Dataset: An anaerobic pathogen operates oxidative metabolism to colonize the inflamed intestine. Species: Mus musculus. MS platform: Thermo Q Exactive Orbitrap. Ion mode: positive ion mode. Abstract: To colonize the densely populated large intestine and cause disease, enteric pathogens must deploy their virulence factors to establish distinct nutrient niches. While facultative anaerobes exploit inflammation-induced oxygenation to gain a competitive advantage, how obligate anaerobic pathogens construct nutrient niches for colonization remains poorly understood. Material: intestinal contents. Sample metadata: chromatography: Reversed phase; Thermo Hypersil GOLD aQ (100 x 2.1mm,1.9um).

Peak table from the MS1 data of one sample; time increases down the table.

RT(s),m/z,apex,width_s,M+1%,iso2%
374,433.1341,6.5e6,3,20,3
374,455.1160,3.9e6,3,19,3
374,118.0862,1.9e6,5,-,-
374,74.0964,9.7e5,3,-,-
374,83.0609,8.3e5,3,-,-
375,572.3115,1.8e6,3,59,-
376,401.7372,7.8e5,3,35,-
376,265.1548,1.3e6,3,15,-
377,393.1517,1.0e6,3,17,-
378,118.0862,1.8e6,3,-,-
380,74.0964,8.5e5,4,-,-
380,362.2173,1.3e6,3,18,-
380,289.1395,2.6e6,3,13,-
380,189.1487,9.5e5,3,11,-
381,377.1456,1.3e6,3,20,-
381,373.2445,1.3e6,3,19,-
382,245.1861,9.0e5,3,14,-
382,510.2540,1.1e6,3,45,-
383,320.1242,2.4e6,3,17,-
383,306.1184,1.1e6,3,14,-
383,418.7062,1.7e6,3,50,-
384,511.7633,1.4e6,3,52,-
385,74.0964,1.2e6,5,-,-
385,660.2261,8.4e5,3,26,8
386,562.6285,1.4e6,3,81,-
388,493.2810,1.4e6,3,30,5
388,329.7159,8.4e5,3,30,-
388,83.0609,8.0e5,6,-,-
389,227.1279,1.8e6,3,13,-
390,451.2530,1.3e6,2,48,-
390,560.7672,8.8e5,3,54,-
391,401.2031,8.6e5,11,19,-
391,83.0609,7.8e5,4,-,-
392,253.6580,1.6e6,3,27,-
392,506.3089,9.1e5,3,26,-
392,474.2510,1.1e6,3,45,-
393,360.2129,7.9e5,3,19,-
393,363.7290,1.7e6,4,39,-
393,74.0964,1.1e6,9,-,-
395,328.2231,7.8e5,3,16,-
396,229.0973,2.1e6,3,14,-
396,245.1861,1.7e6,3,14,-
396,74.0964,9.5e5,2,-,-
396,311.6815,1.2e6,3,28,-
398,515.3190,4.0e6,2,26,4
398,537.3008,1.2e6,2,27,6
398,311.1212,1.4e6,3,13,-
398,378.7072,1.3e6,5,42,-
398,565.1552,1.1e6,3,27,6
399,252.0866,3.7e6,3,13,-
399,177.0547,1.5e6,3,11,-
399,252.1594,8.2e5,3,15,-
400,118.0862,1.9e6,21,-,-
400,510.5831,4.1e6,2,85,-
400,339.1550,3.2e6,3,17,-
400,765.3704,2.2e6,2,78,-
400,83.0609,8.5e5,2,-,-
400,333.6658,9.6e5,3,40,-
400,581.3405,9.6e5,2,32,-
400,291.1738,8.8e5,3,25,-
401,472.2458,9.3e5,3,41,-
401,247.1080,6.1e6,1,-,-
401,302.2073,8.5e5,3,15,-
402,248.1142,1.9e6,3,11,4
402,481.1792,8.2e5,3,22,-
403,283.1076,1.1e6,4,19,-
403,83.0608,9.5e5,2,6,-
403,469.1895,8.0e5,3,44,-
403,493.2085,7.0e6,3,23,8
403,235.1110,6.8e6,3,10,5
403,347.1633,1.5e6,3,20,5
403,387.1557,8.7e6,3,18,5
403,515.1906,5.6e6,3,21,9
403,229.0975,2.5e6,3,10,5
403,410.2317,2.3e6,3,19,5
403,633.2564,1.2e6,2,26,10
403,74.0964,1.1e6,4,-,-
403,437.2141,9.4e5,2,52,-
404,269.0897,2.1e6,4,12,5
404,118.0861,1.9e6,4,-,-
405,246.1017,3.1e6,3,-,-
405,292.1656,1.8e6,5,14,-
405,596.2855,1.3e6,3,64,-
405,492.2022,8.0e5,2,-,-
405,514.1844,8.3e5,2,-,-
405,344.7066,1.1e6,3,37,-
406,388.2539,1.5e6,3,19,-
407,74.0964,1.0e6,1,-,-
407,325.1394,9.4e5,3,16,-
407,83.0609,7.7e5,1,-,-
408,234.1490,1.7e6,3,14,-
409,346.1973,9.7e5,3,21,-
410,302.1136,1.4e6,3,16,-
410,74.0964,1.1e6,3,-,-
411,420.9031,9.0e5,3,57,-
413,74.0964,9.1e5,2,-,-
415,328.2118,1.9e6,3,21,-
415,74.0964,1.1e6,4,-,-
415,83.0609,8.2e5,4,-,-
415,265.1435,9.2e6,3,16,1
415,282.1700,1.4e6,3,15,-
415,305.1359,1.1e6,3,15,-
416,118.0862,2.0e6,5,-,-
416,315.1662,1.1e6,3,13,-
416,328.2230,1.2e6,3,18,-
417,565.1554,8.9e6,3,28,7
417,587.1373,1.2e6,3,25,6
417,297.1445,8.9e5,3,-,-
417,279.1340,8.1e5,3,13,-
419,321.1480,2.4e6,3,13,4
419,191.0850,1.1e6,2,10,4
420,501.7770,1.6e6,2,47,-
421,118.0862,1.8e6,2,-,-
421,74.0964,1.1e6,5,-,-
421,83.0609,8.8e5,2,3,-
422,346.1972,3.1e6,3,17,2
422,270.1650,3.0e6,3,33,-
422,316.1867,1.1e6,2,30,-
423,631.3661,6.5e6,2,32,6
423,653.3479,1.3e6,2,33,8
423,324.1553,8.2e5,3,17,-
423,118.0862,1.9e6,2,-,-
423,360.2128,1.1e6,3,-,-
423,74.0964,1.3e6,2,-,-
423,559.7412,1.3e6,3,54,-
424,391.1474,1.1e6,3,16,-
424,369.1656,7.2e6,3,20,2
425,414.2234,1.7e6,3,18,-
425,663.3803,1.1e6,2,68,-
425,74.0964,1.1e6,2,-,-
426,245.1860,1.9e6,3,13,-
427,378.1295,1.4e6,3,19,3
427,444.2816,7.8e5,3,17,-
430,574.9403,7.9e5,6,82,-
431,209.1536,1.9e6,2,14,-
431,588.6074,1.0e6,3,104,-
431,538.2858,3.3e6,2,26,5
431,118.0862,1.9e6,5,-,-
431,146.0601,1.1e6,1,-,-
432,207.1380,2.7e6,3,15,-
432,248.1143,1.4e6,3,11,4
432,541.2255,9.0e5,3,22,-
432,192.0655,7.4e6,1,9,1
432,565.1552,4.3e6,3,29,6
432,387.2011,2.5e6,3,22,4
432,519.2437,1.0e6,3,27,5
432,329.1342,8.1e5,4,14,-
433,146.0601,2.2e6,3,13,-
433,214.0475,1.2e6,3,12,-
433,83.0609,9.2e5,11,-,-
433,207.0653,9.1e5,2,14,-
433,435.2581,9.0e5,3,41,-
433,597.1450,9.0e5,3,-,-
434,598.5366,7.9e5,2,-,-
435,401.2344,1.0e6,3,43,-
436,118.0862,1.9e6,5,-,-
437,118.0861,1.9e6,1,-,-
438,118.0861,1.9e6,1,-,-
438,432.2802,1.2e6,3,20,-
438,587.1370,1.1e6,4,30,7
439,417.1179,1.6e6,3,22,3
439,83.0609,8.7e5,4,-,-
441,705.3598,8.0e5,3,33,-
442,460.2763,1.5e6,3,41,-
442,118.0861,1.8e6,2,-,-
442,83.0609,9.1e5,5,-,-
443,606.2755,1.1e6,3,27,6
444,567.1344,8.4e5,3,-,-
444,74.0964,1.5e6,19,-,-
444,171.1380,1.0e6,3,13,-
445,85.0846,8.8e5,1,-,-
445,316.1213,1.2e6,3,17,5
445,118.0862,2.0e6,1,-,-
446,83.0609,8.1e5,4,-,-
447,297.1445,1.7e6,3,16,-
447,74.0964,1.6e6,5,-,-
448,730.4244,9.5e5,3,48,10
448,118.0861,2.0e6,3,-,-
448,338.1708,1.8e6,3,18,-
448,323.1236,1.7e6,3,15,-
448,365.7159,1.2e6,3,41,-
448,349.1505,9.6e5,3,17,-
449,247.1441,1.6e6,10,5,-
449,565.1552,1.7e6,3,30,6
449,597.1450,1.6e6,3,32,7
449,614.1715,1.4e6,3,29,-
449,661.8057,8.5e5,3,55,-
449,207.0653,1.5e6,3,12,-
450,227.1278,3.7e6,3,12,-
450,118.0862,1.9e6,2,-,-
450,272.1856,8.7e5,3,14,-
451,74.0964,1.1e6,1,-,-
452,170.1176,9.1e5,3,10,-
452,417.2349,1.5e6,2,41,-
453,83.0609,8.2e5,4,-,-
453,584.1610,1.2e6,3,28,6
453,567.1345,1.1e6,3,29,6
453,74.0964,1.1e6,4,-,-
454,599.2854,1.8e6,3,54,-
459,83.0609,8.8e5,3,-,-
